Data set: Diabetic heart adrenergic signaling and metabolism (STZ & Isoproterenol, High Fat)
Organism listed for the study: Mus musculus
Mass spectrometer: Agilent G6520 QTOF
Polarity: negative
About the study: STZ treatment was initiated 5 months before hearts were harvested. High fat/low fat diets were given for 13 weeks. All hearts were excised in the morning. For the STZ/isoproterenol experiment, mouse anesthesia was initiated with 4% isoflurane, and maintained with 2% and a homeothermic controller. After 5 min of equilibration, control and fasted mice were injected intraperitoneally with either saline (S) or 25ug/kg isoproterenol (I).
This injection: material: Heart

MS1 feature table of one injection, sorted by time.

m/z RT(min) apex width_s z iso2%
318.148 15.27 8.2e2 7 - -
391.255 15.27 8.1e2 15 - -
365.227 15.27 7.5e2 10 - -
476.336 15.28 1.2e3 15 - -
418.241 15.28 1.1e3 12 - -
290.908 15.28 1.0e3 43 - -
691.978 15.28 8.5e2 114 - -
499.283 15.28 8.3e2 68 - -
317.103 15.28 8.1e2 11 - -
304.169 15.28 7.1e2 27 - -
472.253 15.30 1.3e3 25 - -
202.055 15.30 8.8e2 12 - -
138.941 15.30 8.3e2 64 - -
406.245 15.30 7.7e2 8 - -
389.124 15.30 7.4e2 20 - -
405.159 15.33 1.1e3 11 - -
326.030 15.33 9.8e2 24 - -
270.900 15.33 9.1e2 13 - -
294.893 15.33 7.8e2 6 - -
477.331 15.33 7.2e2 8 - -
311.909 15.33 7.2e2 20 - -
136.893 15.35 1.4e3 78 - -
533.292 15.35 7.2e2 6 - -
248.049 15.35 7.1e2 8 - -
475.299 15.37 1.1e3 19 - -
445.267 15.37 9.5e2 8 - -
195.909 15.37 9.3e2 31 - -
505.281 15.38 1.2e3 16 - -
475.291 15.38 1.1e3 17 - -
278.158 15.38 8.6e2 17 - -
217.103 15.40 6.9e2 28 - -
299.822 15.42 8.4e2 34 - -
530.313 15.42 8.2e2 12 - -
406.248 15.42 8.1e2 51 - -
174.063 15.43 1.1e3 17 - -
474.269 15.43 8.0e2 8 - -
116.959 15.45 1.1e3 5 - -
390.133 15.45 8.9e2 11 - -
472.257 15.45 7.1e2 9 - -
156.948 15.47 1.0e3 81 - -
